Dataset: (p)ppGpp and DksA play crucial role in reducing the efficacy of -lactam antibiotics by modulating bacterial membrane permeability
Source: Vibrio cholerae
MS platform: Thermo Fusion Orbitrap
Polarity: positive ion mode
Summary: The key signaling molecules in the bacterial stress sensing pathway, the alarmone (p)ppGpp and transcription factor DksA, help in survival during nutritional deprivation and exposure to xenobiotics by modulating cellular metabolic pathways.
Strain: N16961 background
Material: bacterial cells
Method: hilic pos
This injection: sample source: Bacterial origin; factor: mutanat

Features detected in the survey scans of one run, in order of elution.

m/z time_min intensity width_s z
677.741 4.86 1.1e4 11 -
693.715 4.86 1.1e4 12 -
619.782 4.86 1.1e4 14 -
679.079 4.86 9.6e3 11 -
469.920 4.86 9.3e3 12 -
423.007 4.86 9.1e3 9 -
453.946 4.86 7.8e3 9 -
617.785 4.86 7.6e3 12 -
695.712 4.86 7.5e3 11 -
455.943 4.86 7.5e3 9 -
274.274 4.86 7.0e3 16 -
769.644 4.86 5.1e3 12 -
605.147 4.89 2.7e4 14 -
545.850 4.89 2.7e4 16 -
567.191 4.89 2.5e4 11 -
529.876 4.89 1.9e4 16 -
547.847 4.89 1.4e4 16 -
471.918 4.89 8.8e3 14 -
362.009 4.89 7.8e3 12 -
737.038 4.89 6.8e3 9 -
739.532 4.89 5.2e3 23 -
112.051 4.92 3.8e4 25 -
285.096 4.92 2.5e4 14 -
342.152 4.92 2.3e4 14 1
298.097 4.92 2.2e4 119 -
282.083 4.92 1.6e4 12 -
300.094 4.92 1.2e4 14 -
417.969 4.92 1.1e4 16 -
636.373 4.92 1.0e4 18 -
797.746 4.92 9.6e3 11 -
302.150 4.92 9.3e3 11 -
283.091 4.92 9.1e3 14 -
175.002 4.92 8.3e3 43 -
288.094 4.92 8.0e3 9 -
156.052 4.92 8.0e3 9 -
314.092 4.92 7.4e3 18 -
153.054 4.92 6.9e3 12 -
107.070 4.92 6.4e3 20 -
511.905 4.92 5.4e3 9 -
532.440 4.92 5.3e3 39 -
182.118 4.92 5.2e3 21 -
360.011 4.95 5.5e4 14 -
598.418 4.95 2.9e4 20 1
344.037 4.95 2.3e4 14 -
515.993 4.95 2.1e4 9 -
615.404 4.95 1.8e4 18 1
323.052 4.95 1.7e4 14 -
500.019 4.95 1.4e4 9 -
643.103 4.95 1.1e4 11 -
551.970 4.95 9.9e3 9 -
573.952 4.95 9.3e3 11 -
320.039 4.95 8.7e3 14 -
202.144 4.95 8.6e3 16 -
509.274 4.95 8.5e3 16 -
380.364 4.95 8.4e3 11 -
589.173 4.95 7.5e3 9 -
589.926 4.95 7.2e3 9 -
507.876 4.95 7.2e3 12 -
649.882 4.95 6.8e3 9 -
631.911 4.95 5.9e3 7 -
509.873 4.95 5.7e3 9 -
826.944 4.95 5.6e3 7 -
282.067 4.95 5.2e3 11 -
223.083 4.95 5.1e3 28 -
721.817 4.95 5.1e3 7 -
263.249 4.95 4.4e3 12 -
184.133 4.98 3.7e4 9 -
350.928 4.98 3.4e4 12 -
175.090 4.98 2.4e4 9 -
471.318 4.98 1.7e4 9 -
478.037 4.98 1.6e4 11 -
535.996 4.98 1.2e4 11 -
272.099 4.98 1.1e4 12 -
839.289 4.98 1.0e4 18 -
462.063 4.98 9.2e3 9 -
505.184 4.98 8.7e3 158 -
647.884 4.98 8.6e3 9 -
131.082 4.98 7.6e3 43 -
310.830 4.98 7.2e3 14 -
386.896 4.98 6.7e3 11 -
468.946 4.98 6.7e3 9 -
226.180 4.98 6.3e3 64 -
239.139 4.98 5.8e3 11 -
282.279 4.98 5.6e3 46 -
350.919 4.98 4.9e3 9 -
276.196 4.98 4.6e3 9 -
232.902 5.01 6.4e4 14 -
178.972 5.01 5.9e4 11 -
227.043 5.01 4.7e4 9 -
334.954 5.01 2.9e4 12 -
388.884 5.01 2.7e4 11 -
292.858 5.01 2.1e4 16 -
372.910 5.01 2.0e4 12 -
189.087 5.01 1.6e4 7 -
274.886 5.01 1.6e4 16 -
234.900 5.01 1.4e4 14 -
356.936 5.01 1.4e4 9 -
200.954 5.01 1.1e4 16 -
254.902 5.01 1.1e4 16 -
326.837 5.01 1.0e4 14 -
711.501 5.01 9.1e3 16 -
346.223 5.01 8.2e3 39 -
426.840 5.01 8.1e3 9 -
318.980 5.01 7.7e3 7 -
333.853 5.01 6.1e3 9 -
584.402 5.01 5.8e3 12 -
394.347 5.01 5.2e3 18 -
216.928 5.04 4.9e4 16 -
306.834 5.04 4.9e4 16 -
290.860 5.04 4.5e4 14 -
268.878 5.04 4.4e4 16 -
380.767 5.04 2.6e4 16 -
366.790 5.04 2.6e4 14 -
198.007 5.04 2.3e4 14 -
382.764 5.04 2.2e4 14 -
243.183 5.04 2.1e4 9 -
312.963 5.04 1.8e4 12 -
203.139 5.04 1.6e4 9 -
410.866 5.04 1.5e4 11 -
462.817 5.04 1.3e4 12 -
721.507 5.04 1.3e4 51 1
297.217 5.04 1.3e4 60 -
464.814 5.04 1.3e4 9 -
446.843 5.04 1.2e4 9 -
456.697 5.04 1.2e4 19 -
484.799 5.04 1.1e4 12 -
352.926 5.04 9.8e3 9 -
486.796 5.04 9.7e3 9 -
394.892 5.04 9.5e3 11 -
500.773 5.04 9.1e3 9 -
536.750 5.04 9.0e3 9 -
424.749 5.04 8.4e3 14 -
162.998 5.04 8.3e3 12 -
544.755 5.04 8.0e3 9 -
276.884 5.04 7.9e3 9 -
520.775 5.04 7.8e3 7 -
390.882 5.04 7.7e3 9 -
458.694 5.04 7.4e3 30 -
409.272 5.04 7.0e3 87 -
277.140 5.04 6.8e3 7 -
560.729 5.04 6.8e3 9 -
538.747 5.04 6.8e3 9 -
230.913 5.04 6.6e3 16 -
522.773 5.04 5.8e3 9 -
451.173 5.04 4.7e3 27 -
526.432 5.04 4.5e3 11 -
247.094 5.07 6.4e4 99 1
308.832 5.07 2.6e4 16 -
364.793 5.07 2.6e4 14 -
252.904 5.07 2.5e4 14 -
270.876 5.07 2.3e4 14 -
440.723 5.07 1.5e4 14 -
514.655 5.07 1.3e4 12 -
348.819 5.07 1.3e4 16 -
146.118 5.07 1.2e4 12 -
384.762 5.07 1.1e4 16 -
454.699 5.07 1.1e4 18 -
185.032 5.07 1.0e4 7 -
448.840 5.07 1.0e4 9 -
558.731 5.07 1.0e4 11 -
468.825 5.07 9.7e3 9 -
368.788 5.07 9.3e3 14 -
536.345 5.07 9.2e3 18 -
328.834 5.07 9.0e3 9 -
218.926 5.07 8.8e3 14 -
189.123 5.07 8.5e3 20 -
542.757 5.07 8.2e3 9 -
442.720 5.07 7.9e3 16 -
530.629 5.07 7.8e3 25 -
708.593 5.07 7.6e3 9 -
172.636 5.07 7.4e3 39 -
701.410 5.07 7.4e3 94 1
710.590 5.07 6.9e3 7 -
662.521 5.07 6.5e3 14 -
512.658 5.07 6.5e3 11 -
592.583 5.07 5.8e3 11 -
634.661 5.07 5.8e3 7 -
470.822 5.07 5.7e3 9 -
692.620 5.07 5.2e3 9 -
187.126 5.07 5.2e3 27 -
104.071 5.07 5.0e3 12 -
340.746 5.10 4.7e4 5 -
342.087 5.10 3.7e4 12 -
166.123 5.10 2.3e4 7 -
314.207 5.10 1.9e4 14 -
167.118 5.10 1.8e4 14 -
438.725 5.10 1.2e4 21 -
255.218 5.10 1.1e4 9 -
590.585 5.10 1.1e4 14 -
588.588 5.10 1.0e4 21 -
350.816 5.10 9.6e3 36 -
498.681 5.10 8.0e3 11 -
572.614 5.10 7.3e3 30 -
606.559 5.10 7.2e3 16 -
422.751 5.10 7.0e3 7 -
574.611 5.10 6.7e3 12 -
664.518 5.10 6.6e3 11 -
187.108 5.10 6.5e3 11 -
323.299 5.10 6.2e3 73 -
212.139 5.10 5.9e3 12 -
169.037 5.10 5.7e3 41 -
86.060 5.10 5.3e3 9 -
178.123 5.10 5.0e3 46 -
214.155 5.13 2.2e4 7 -
174.149 5.13 1.3e4 7 -
300.192 5.13 1.2e4 21 -
276.253 5.13 8.0e3 211 -
307.044 5.13 6.3e3 21 -
95.024 5.13 5.1e3 28 -
434.313 5.16 3.1e4 14 1
396.647 5.16 2.6e4 39 -
115.087 5.16 2.2e4 7 -
194.102 5.16 1.8e4 7 -
238.173 5.16 1.1e4 5 -
453.167 5.16 1.1e4 23 -
100.112 5.16 9.7e3 52 -
433.242 5.16 7.7e3 9 -
450.611 5.16 6.8e3 30 -
342.802 5.16 6.7e3 25 -
821.708 5.16 6.2e3 7 -
122.097 5.16 4.9e3 12 -
825.627 5.16 4.5e3 18 -
137.046 5.18 5.1e4 11 -
754.926 5.18 2.2e4 7 -
777.853 5.18 1.9e4 7 -
752.929 5.18 1.8e4 7 -
340.260 5.18 1.6e4 21 -
819.711 5.18 1.4e4 27 -
285.229 5.18 9.1e3 14 -
862.531 5.18 8.8e3 20 -
189.890 5.18 8.6e3 50 -
456.603 5.18 8.4e3 48 -
302.746 5.18 8.4e3 39 -
859.573 5.18 8.1e3 36 -
452.322 5.18 8.0e3 216 -
142.134 5.18 7.6e3 9 -
192.175 5.18 7.4e3 46 -
616.447 5.18 7.4e3 34 -
268.104 5.18 7.4e3 39 -
604.468 5.18 6.2e3 11 -
236.157 5.18 5.7e3 11 -
884.496 5.18 5.6e3 18 -
857.576 5.18 5.1e3 21 -
685.204 5.18 5.1e3 12 -
159.113 5.21 5.9e4 9 -
144.102 5.21 4.2e4 11 -
141.102 5.21 4.0e4 9 -
264.755 5.21 2.1e4 174 -
472.577 5.21 1.6e4 39 -
225.196 5.21 1.3e4 101 -
366.926 5.21 8.5e3 16 -
134.118 5.21 7.1e3 9 -
368.924 5.21 6.9e3 7 -
372.658 5.21 6.6e3 32 -
166.107 5.21 6.2e3 9 -
350.952 5.21 6.2e3 9 -
548.506 5.21 6.2e3 25 -
880.502 5.21 5.8e3 21 -
908.384 5.21 5.7e3 18 -
382.670 5.21 5.3e3 27 -
481.400 5.24 5.9e4 7 -
226.191 5.24 3.5e4 9 -
392.652 5.24 1.7e4 37 -
378.675 5.24 1.6e4 37 -
292.994 5.24 1.5e4 14 -
117.139 5.24 1.4e4 131 -
84.081 5.24 1.3e4 107 -
528.538 5.24 1.2e4 34 -
304.743 5.24 1.0e4 37 -
140.068 5.24 9.5e3 7 -
152.071 5.24 8.2e3 9 -
142.123 5.24 8.0e3 7 -
324.711 5.24 7.3e3 101 -
558.488 5.24 7.0e3 46 -
376.678 5.24 6.7e3 30 -
289.777 5.24 6.6e3 52 -
446.591 5.24 6.5e3 43 -
474.574 5.24 6.4e3 34 -
634.418 5.24 6.0e3 30 -
277.020 5.24 5.9e3 14 -
540.518 5.24 5.8e3 20 -
437.642 5.24 5.4e3 34 -
656.409 5.24 4.9e3 23 -
676.403 5.24 4.9e3 9 -
113.107 5.27 6.8e4 9 -
260.161 5.27 2.6e4 14 -
172.170 5.27 1.3e4 7 -
298.116 5.27 6.3e3 7 -
421.668 5.27 6.2e3 21 -
266.753 5.27 5.0e3 23 -
282.752 5.27 4.9e3 23 -
133.032 5.30 4.2e4 12 -
394.649 5.30 2.8e4 39 -
102.037 5.30 2.5e4 11 -
233.150 5.30 2.1e4 7 -
398.644 5.30 1.1e4 99 -
104.053 5.30 9.7e3 12 -
298.726 5.30 7.2e3 32 -
850.552 5.30 6.5e3 18 -
273.167 5.30 6.1e3 53 -
869.484 5.30 5.9e3 18 -
148.043 5.34 3.3e4 12 -
339.275 5.34 2.3e4 7 -
885.458 5.34 7.2e3 21 -
847.593 5.34 7.0e3 16 -
574.611 5.34 6.1e3 12 -
882.499 5.34 5.5e3 20 -
537.166 5.34 5.1e3 67 -
878.505 5.34 4.9e3 16 -
300.278 5.36 4.4e4 7 2
360.213 5.36 3.0e4 14 1
158.118 5.36 1.9e4 11 -
178.972 5.36 1.5e4 12 -
162.113 5.36 1.3e4 7 -
380.673 5.36 1.2e4 43 -
824.666 5.36 1.1e4 20 -
803.737 5.36 1.1e4 21 -
845.596 5.36 8.2e3 23 -
841.602 5.36 7.9e3 20 -
864.528 5.36 7.8e3 23 -
230.913 5.36 7.7e3 9 -
871.480 5.36 7.0e3 18 -
903.428 5.36 6.1e3 16 -
430.617 5.36 5.1e3 20 -
208.144 5.39 6.5e4 9 -
162.076 5.39 2.5e4 11 -
198.007 5.39 1.7e4 12 -
219.134 5.39 1.7e4 18 -
838.643 5.39 1.3e4 28 -
269.161 5.39 1.2e4 12 -
840.640 5.39 9.1e3 28 -
501.169 5.39 8.8e3 9 -
866.525 5.39 7.8e3 27 -
234.900 5.39 7.4e3 9 -
348.819 5.39 6.9e3 11 -
116.017 5.39 6.3e3 46 -
254.958 5.39 5.8e3 11 -
883.460 5.39 5.7e3 20 -
600.473 5.39 5.6e3 29 -
326.837 5.39 5.0e3 11 -
733.997 5.42 6.8e4 11 -
735.993 5.42 5.5e4 16 -
754.926 5.42 5.0e4 7 -
731.999 5.42 4.9e4 9 -
517.143 5.42 4.3e4 9 1
756.923 5.42 4.0e4 7 -
752.929 5.42 4.0e4 7 -
432.238 5.42 3.8e4 18 -
775.855 5.42 3.6e4 11 -
773.858 5.42 3.1e4 7 -
777.852 5.42 3.0e4 7 -
796.785 5.42 2.6e4 14 -
758.920 5.42 2.3e4 9 -
779.849 5.42 2.2e4 7 -
415.212 5.42 2.2e4 27 -
304.300 5.42 2.1e4 48 -
798.782 5.42 2.0e4 20 -
817.714 5.42 2.0e4 14 -
794.788 5.42 1.9e4 12 -
173.129 5.42 1.7e4 9 -
156.984 5.42 1.7e4 27 -
274.274 5.42 1.6e4 11 -
759.881 5.42 1.6e4 9 -
800.779 5.42 1.5e4 25 -
815.717 5.42 1.5e4 23 -
452.360 5.42 1.5e4 7 -
782.808 5.42 1.4e4 21 -
771.861 5.42 1.4e4 21 -
780.811 5.42 1.4e4 23 -
801.740 5.42 1.3e4 21 -
822.670 5.42 1.2e4 23 -
843.599 5.42 1.1e4 23 -
836.646 5.42 1.1e4 23 -
820.672 5.42 9.3e3 23 -
792.791 5.42 9.3e3 20 -
170.854 5.42 8.6e3 57 -
290.269 5.42 8.5e3 133 -
821.708 5.42 8.1e3 9 -
448.588 5.42 7.5e3 23 -
826.663 5.42 6.9e3 20 -
813.720 5.42 6.3e3 23 -
802.776 5.42 6.2e3 9 -
432.614 5.42 6.1e3 27 -
889.452 5.42 4.9e3 20 -
199.180 5.45 6.5e4 16 1
173.165 5.45 2.1e4 7 -
246.145 5.45 6.7e3 14 -
172.851 5.45 6.7e3 27 -
525.281 5.45 6.6e3 30 -
842.638 5.45 6.6e3 27 -
506.547 5.45 6.0e3 23 -
580.480 5.45 5.2e3 12 -
288.138 5.45 5.0e3 7 -
356.684 5.45 5.0e3 11 -
296.729 5.45 4.9e3 27 -
504.549 5.45 4.4e3 14 -
277.062 5.48 5.5e4 9 -
138.055 5.48 2.5e4 11 -
148.060 5.48 2.2e4 14 -
315.018 5.48 1.5e4 7 -
